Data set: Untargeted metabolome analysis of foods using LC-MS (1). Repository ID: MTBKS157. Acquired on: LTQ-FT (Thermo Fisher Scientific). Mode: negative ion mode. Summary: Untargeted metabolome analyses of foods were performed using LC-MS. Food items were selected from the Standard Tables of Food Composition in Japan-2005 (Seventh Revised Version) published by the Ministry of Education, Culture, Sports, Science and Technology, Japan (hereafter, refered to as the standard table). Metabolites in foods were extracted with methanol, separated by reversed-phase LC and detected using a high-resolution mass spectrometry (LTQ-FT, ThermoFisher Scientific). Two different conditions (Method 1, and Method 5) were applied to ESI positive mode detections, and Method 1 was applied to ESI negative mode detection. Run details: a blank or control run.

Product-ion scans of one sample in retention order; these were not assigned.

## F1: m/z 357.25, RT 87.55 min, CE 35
343.18:9 341.30:100

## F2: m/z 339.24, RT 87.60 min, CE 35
339.37:3 323.33:28 321.87:2 321.24:100 311.11:6 307.10:3 303.24:4 295.32:7 275.14:4 271.16:6 243.27:3 225.14:2 184.00:7 182.99:46 170.11:3

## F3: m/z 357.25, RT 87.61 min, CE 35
343.48:3 341.29:100

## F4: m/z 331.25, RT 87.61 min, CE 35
313.24:100 303.19:8 295.17:6 289.12:6 284.85:5 273.01:8 269.40:3 268.27:15 257.28:6 253.10:4 251.37:4 235.02:6 231.06:3 227.22:3 200.96:4 190.96:2 150.43:3

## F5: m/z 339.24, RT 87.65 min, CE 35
339.32:6 323.22:27 321.33:100 311.13:3 295.08:6 212.24:2 197.07:3 183.91:6 182.96:51 171.07:3 169.97:3

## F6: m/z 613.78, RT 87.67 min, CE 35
597.56:47 595.55:21 588.03:14 583.08:21 581.25:17 577.59:12 575.36:14 569.13:21 568.12:14 567.38:100 555.14:14 551.66:72 529.20:10 523.70:18 434.20:13 402.41:10 381.14:9 360.98:17 355.64:11 271.23:16 256.00:10 219.91:9

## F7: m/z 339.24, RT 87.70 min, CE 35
339.31:8 323.30:27 322.00:3 321.24:100 295.23:7 271.41:3 239.11:5 226.10:3 212.11:2 197.02:4 183.94:7 182.96:41 170.05:4 155.02:3 152.79:3

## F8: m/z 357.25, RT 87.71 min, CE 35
341.28:15 339.22:100 323.37:8 321.35:2 315.19:2 312.91:2 311.15:4 299.38:6 287.30:2 285.26:5 263.41:5 257.18:3 243.24:4 241.29:2 229.12:4 201.05:2 199.08:3 187.00:2

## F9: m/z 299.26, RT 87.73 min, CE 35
299.27:4 284.11:4 283.30:13 281.16:100 280.45:25 271.29:10 267.05:9 264.00:9 263.12:9 262.03:13 255.38:18 254.69:30 253.20:29 241.27:12 238.86:9 237.24:7 225.33:4 199.08:7 185.14:7 183.22:4 172.98:4 171.08:4

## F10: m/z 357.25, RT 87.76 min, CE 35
341.31:23 339.27:100 323.28:9 315.33:7 313.15:5 311.19:3 299.36:5 297.33:6 285.13:4 283.38:3 271.30:6 269.09:2 263.39:3 256.99:4 243.12:3 215.19:4 187.12:8

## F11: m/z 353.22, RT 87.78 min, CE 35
337.26:17 335.25:100 317.27:4 309.16:4 259.29:7

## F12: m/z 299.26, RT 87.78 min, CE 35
284.13:12 282.97:13 281.22:100 272.04:2 270.98:8 267.21:5 264.04:9 263.26:5 262.12:4 256.67:2 255.33:25 254.28:4 253.15:11 250.90:2 239.16:9 237.46:6 230.90:3 227.15:4 213.08:7 205.07:8 196.92:3 174.81:2

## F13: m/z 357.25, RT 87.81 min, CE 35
341.32:20 339.24:100 323.22:9 315.34:7 313.30:2 311.12:5 299.31:6 297.22:6 285.25:5 273.30:2 271.34:2 263.23:3 257.14:2 255.34:2 229.12:3 217.27:3 215.25:3 213.06:2 201.09:3 187.11:3 185.02:4 173.21:3

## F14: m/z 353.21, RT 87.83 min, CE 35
337.29:20 336.16:3 335.34:100 324.22:3 317.37:4 309.20:11 277.33:2 259.27:13 241.26:2

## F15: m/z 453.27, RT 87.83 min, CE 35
436.30:3 435.54:8 434.74:6 408.61:5 407.41:100 365.46:4 318.20:4

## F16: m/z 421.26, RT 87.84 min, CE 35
404.45:6 403.30:100 385.28:13 380.90:7 377.73:13 375.99:3 362.83:5 359.11:8 357.38:19 341.16:3 339.50:10 332.71:3 329.49:12 327.17:4 325.58:13 321.39:4 320.35:3 289.04:12 227.25:3 183.04:6 181.24:10 156.95:5

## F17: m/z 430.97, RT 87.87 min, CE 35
415.25:9 413.10:81 412.29:18 399.38:20 395.49:10 386.84:13 385.38:18 347.27:10 345.42:11 341.07:21 339.37:8 336.96:7 281.94:8 281.04:100 265.09:6 258.96:6 238.10:12 231.10:11 219.40:11 187.03:11 168.91:74 137.83:6

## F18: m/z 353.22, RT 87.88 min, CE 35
337.31:22 336.27:2 335.29:100 317.39:3 309.34:3 291.25:3 283.16:2 277.28:3 259.34:16 257.26:2 239.31:3 196.98:2 182.92:4

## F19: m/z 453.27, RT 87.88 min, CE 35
436.33:2 435.21:9 414.87:2 409.24:4 408.17:3 407.40:100 395.28:3 391.89:5

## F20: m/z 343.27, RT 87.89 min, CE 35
327.49:4 325.32:100 309.30:2 299.18:8 297.58:2 296.93:5 283.28:2 281.33:4 271.02:2 187.61:2

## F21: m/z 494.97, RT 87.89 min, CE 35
479.16:3 477.33:9 476.53:12 458.46:5 451.51:3 450.77:4 448.37:3 435.85:3 431.08:100 410.22:2

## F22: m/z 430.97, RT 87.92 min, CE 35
431.17:9 413.22:55 412.25:7 404.50:7 402.75:10 387.06:21 368.01:4 359.35:5 339.20:16 331.26:11 305.16:6 286.47:4 282.06:7 281.04:100 277.19:4 272.10:5 269.52:9 257.14:11 253.24:5 232.11:8 214.20:7 169.01:71

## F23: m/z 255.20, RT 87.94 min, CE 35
239.20:5 238.39:8 237.72:5 237.11:82 227.15:2 226.06:2 225.19:2 223.28:4 211.80:3 211.14:100 209.39:5 195.34:7 193.14:3 183.22:9 161.20:3 139.01:3 92.78:3

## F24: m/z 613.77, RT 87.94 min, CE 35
597.50:30 596.13:39 595.43:78 576.99:26 568.76:43 568.03:30 567.42:71 553.45:66 541.22:48 540.37:27 536.85:37 528.43:27 472.44:33 453.03:40 437.37:74 385.51:37 356.80:37 353.13:22 330.48:100 285.22:50 210.99:95 194.81:28

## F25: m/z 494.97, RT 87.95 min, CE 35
477.01:12 476.37:11 451.12:3 450.30:5 449.36:6 435.26:3 431.10:100 341.17:4 265.55:3

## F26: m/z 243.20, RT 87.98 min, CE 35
227.08:65 225.85:41 225.12:100 215.17:3 211.21:5 207.18:12 202.98:5 199.96:5 199.25:99 197.28:86 193.37:18 184.91:8 183.12:37 181.22:27 175.05:3 172.82:12 171.03:6 157.16:6 152.67:3 139.02:5 136.89:6 93.27:6

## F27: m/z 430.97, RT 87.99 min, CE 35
414.63:8 413.49:43 412.84:32 399.42:5 394.35:8 387.00:8 386.11:17 385.07:6 375.09:5 374.22:7 371.64:9 369.28:14 359.15:6 339.47:11 280.97:68 247.09:6 244.65:8 231.06:13 217.11:4 202.92:6 168.99:100 141.01:7

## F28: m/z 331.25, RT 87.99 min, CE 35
315.22:5 313.29:100 303.13:2 295.29:4 287.02:4 285.20:7 274.84:3 269.68:3 268.23:8 253.09:8 251.07:6 241.14:4 235.67:2 235.02:5 219.33:3 202.31:2 187.07:2 177.98:3 173.08:2

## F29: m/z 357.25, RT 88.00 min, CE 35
343.29:7 341.35:100 314.97:3

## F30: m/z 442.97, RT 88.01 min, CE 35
425.43:13 424.30:43 416.20:5 415.30:8 406.24:16 399.54:8 397.51:24 396.10:7 389.45:5 387.45:45 383.43:9 374.06:28 354.54:5 353.36:18 324.14:26 302.58:7 292.97:100 271.64:6 243.07:6 230.97:5 193.13:7 178.87:6

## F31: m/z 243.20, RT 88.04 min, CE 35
243.13:8 228.35:4 226.95:48 226.00:22 225.11:69 207.13:5 201.08:17 200.00:6 199.17:46 197.23:100 181.16:23 175.14:4 160.97:10 155.10:5 149.19:11 147.25:6 129.78:4 129.02:5 125.11:7 111.18:4 92.72:4 74.80:5

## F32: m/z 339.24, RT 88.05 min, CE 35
339.35:4 323.36:12 321.33:100 319.37:7 314.03:6 295.32:3 293.26:3 277.51:5 271.18:3 245.35:2 242.31:2 239.14:3 198.12:4 197.22:2 182.89:30

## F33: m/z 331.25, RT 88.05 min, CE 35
316.39:4 313.35:100 312.38:3 311.25:3 303.21:2 295.34:6 294.69:4 288.31:3 286.86:6 285.19:8 269.42:3 263.18:5 262.30:2 253.33:3 251.19:14 246.32:3 212.98:6 197.54:3

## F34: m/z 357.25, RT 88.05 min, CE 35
343.35:4 341.36:100

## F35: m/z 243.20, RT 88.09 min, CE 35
243.36:6 227.14:10 225.88:22 225.11:100 223.04:3 212.18:6 207.38:6 203.03:5 199.13:33 198.52:9 197.19:61 187.05:2 184.82:4 183.17:16 181.25:17 179.12:4 175.01:3 170.94:4 170.23:4 144.99:3 127.09:3 93.06:5

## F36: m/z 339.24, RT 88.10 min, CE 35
339.35:4 323.32:29 321.31:100 311.17:4 310.17:3 303.55:2 295.25:8 275.20:5 271.45:3 240.09:3 239.03:4 196.95:5 185.11:3 184.02:12 183.02:50 169.99:5

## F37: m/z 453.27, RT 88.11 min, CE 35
435.19:9 407.41:100 385.37:5 367.03:2 365.44:5

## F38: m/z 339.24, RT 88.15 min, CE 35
339.31:6 323.30:30 322.16:4 321.34:100 311.33:4 295.26:12 277.40:5 275.34:2 271.43:4 263.14:2 255.06:3 251.28:3 240.12:4 198.04:3 197.10:6 183.91:3 183.03:41 169.99:3

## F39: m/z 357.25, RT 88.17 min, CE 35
343.21:8 342.20:3 341.28:100

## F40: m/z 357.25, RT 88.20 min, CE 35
341.27:23 339.27:100 323.27:8 321.39:4 315.28:5 314.18:2 313.23:4 297.33:6 287.25:2 285.31:5 271.32:7 255.30:3 243.20:4 229.23:3 203.06:2 201.24:4 199.24:3 187.09:3 185.11:4 173.08:2 171.10:3

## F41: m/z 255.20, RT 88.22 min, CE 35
239.05:7 238.13:4 237.22:87 227.08:3 212.13:3 211.18:100 208.99:4 197.26:4 195.16:7 183.12:26 155.07:3

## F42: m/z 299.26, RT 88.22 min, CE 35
283.92:5 283.27:57 281.99:10 281.31:100 263.54:35 256.34:5 255.33:38 254.25:10 253.32:19 241.27:8 239.32:10 238.40:8 237.33:31 235.27:5 233.35:3 227.31:5 182.88:3 177.20:3 169.13:3 163.17:4 157.01:3 115.16:3

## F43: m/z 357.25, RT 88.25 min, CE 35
341.37:12 340.17:3 339.31:100 325.46:3 323.32:6 315.33:2 313.31:5 311.27:4 299.29:4 297.40:4 285.25:5 283.37:3 257.33:2 243.15:4 229.21:3 215.17:5 201.01:2 187.15:2 185.09:3 171.20:2

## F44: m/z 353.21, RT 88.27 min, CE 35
337.30:18 336.18:3 335.28:100 317.36:5 309.33:6 267.16:2 259.34:14 182.97:3

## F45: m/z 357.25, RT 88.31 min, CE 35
341.25:13 339.29:100 323.37:6 313.35:5 299.20:5 297.30:3 285.19:2 271.18:3 257.22:5 255.11:2 243.23:4 201.18:3 171.10:3

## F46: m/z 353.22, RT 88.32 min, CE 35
337.33:16 336.57:10 335.37:100 325.35:3 324.04:2 317.39:2 309.23:4 297.48:2 289.48:5 285.02:3 283.33:3 277.38:3 259.15:12 253.16:2 241.11:2 183.12:5

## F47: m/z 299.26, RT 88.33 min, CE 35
283.13:41 282.35:13 281.35:100 280.36:13 271.46:20 267.27:22 264.05:9 263.16:16 255.50:33 254.66:41 253.37:60 249.37:7 241.11:15 238.07:5 237.42:45 227.36:8 205.00:20 199.14:5 186.24:6 185.07:7 183.04:6 143.27:5

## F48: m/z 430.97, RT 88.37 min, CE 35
415.00:22 414.18:13 413.26:100 412.35:19 395.28:22 388.62:16 386.80:39 385.05:11 384.09:21 373.05:30 345.23:27 342.49:10 340.74:9 339.37:18 312.30:9 282.54:10 280.96:83 249.22:10 229.09:9 185.18:8 168.96:59 138.95:10

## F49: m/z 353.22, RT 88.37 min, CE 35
337.29:10 336.20:7 335.30:100 325.26:2 319.36:3 311.24:3 310.35:2 281.18:3 277.33:3 259.22:11

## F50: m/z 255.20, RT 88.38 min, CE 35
255.14:4 238.06:3 237.26:95 225.25:5 211.17:100 209.08:5 196.89:4 195.13:3 190.05:2 183.13:12

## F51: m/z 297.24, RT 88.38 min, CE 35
282.11:2 281.32:9 280.23:3 279.32:57 269.18:3 261.85:7 260.89:6 255.30:4 254.20:3 253.23:100 251.17:3 239.25:5 233.11:6 229.29:3 225.39:7 198.19:2 197.14:6 183.95:13 183.00:56

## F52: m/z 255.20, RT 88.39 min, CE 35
241.28:24 239.23:100 221.37:36 213.14:8 211.32:45 197.04:5 195.13:21 173.01:9

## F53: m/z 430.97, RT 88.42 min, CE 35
421.99:38 414.22:48 412.98:76 412.20:51 410.38:29 399.34:28 394.57:49 393.32:63 387.24:100 385.25:19 359.41:18 358.18:26 357.44:20 345.38:29 340.45:20 331.30:47 326.38:19 281.04:69 271.12:19 263.20:14 249.57:26 169.08:63

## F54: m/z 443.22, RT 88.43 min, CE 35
425.17:100 407.44:16 401.34:11 398.97:16 397.24:22 394.15:12 389.30:9 388.51:10 387.46:99 383.24:19 381.23:12 369.56:9 353.27:22 348.54:10 327.35:8 324.09:10 313.99:8 293.08:69 269.37:11 253.29:8 235.21:9 231.18:18

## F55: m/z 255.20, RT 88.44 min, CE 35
241.08:3 239.19:100 236.94:5 229.41:3 221.09:14 213.15:23 211.23:29 196.87:5 195.12:6 181.09:4 173.26:3 143.13:3

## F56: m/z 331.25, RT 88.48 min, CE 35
331.26:5 315.46:9 313.92:4 313.29:100 312.65:5 295.25:19 289.47:2 287.01:9 285.35:2 269.16:3 268.23:17 259.44:4 251.04:11 227.07:2 211.39:2

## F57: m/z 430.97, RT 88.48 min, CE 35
430.92:24 415.54:19 413.34:83 412.61:69 403.17:15 397.37:9 395.36:34 387.13:66 385.33:43 371.57:12 368.00:30 359.22:32 345.13:49 340.34:38 327.70:9 326.55:28 280.97:100 261.07:17 244.12:20 231.11:10 168.91:36 160.17:9

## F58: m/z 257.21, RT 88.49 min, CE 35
255.13:3 241.14:9 239.12:100 237.51:6 230.48:3 221.13:8 213.17:22 211.17:45 197.13:7 195.19:9 185.14:4 183.14:3 126.93:3 93.14:4

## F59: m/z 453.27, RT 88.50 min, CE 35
435.94:3 435.10:18 408.96:4 407.43:100 406.61:7 391.43:6 379.31:2 255.18:3

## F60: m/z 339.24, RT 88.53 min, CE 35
339.29:3 323.32:48 322.16:8 321.35:100 311.27:4 303.22:2 295.36:8 293.42:3 277.29:5 271.25:15 267.12:3 265.06:4 253.21:4 239.14:6 211.02:3 206.98:3 198.06:3 197.11:5 183.97:5 183.02:60 170.01:9 133.01:2

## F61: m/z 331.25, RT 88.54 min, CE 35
315.37:4 313.33:100 312.64:10 295.29:15 294.59:3 287.23:8 285.13:14 273.17:3 269.28:9 255.50:2 253.40:3 251.44:16 235.33:4 197.39:5

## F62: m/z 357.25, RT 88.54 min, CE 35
341.39:100 331.52:4 207.87:4

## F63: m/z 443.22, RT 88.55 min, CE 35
425.20:69 424.43:32 413.43:9 405.87:16 402.26:11 399.64:41 398.25:32 397.17:45 389.44:36 388.49:16 387.52:100 381.14:9 376.04:21 363.54:13 356.57:9 353.22:37 339.26:9 332.43:19 327.07:11 324.07:11 305.02:10 293.13:58
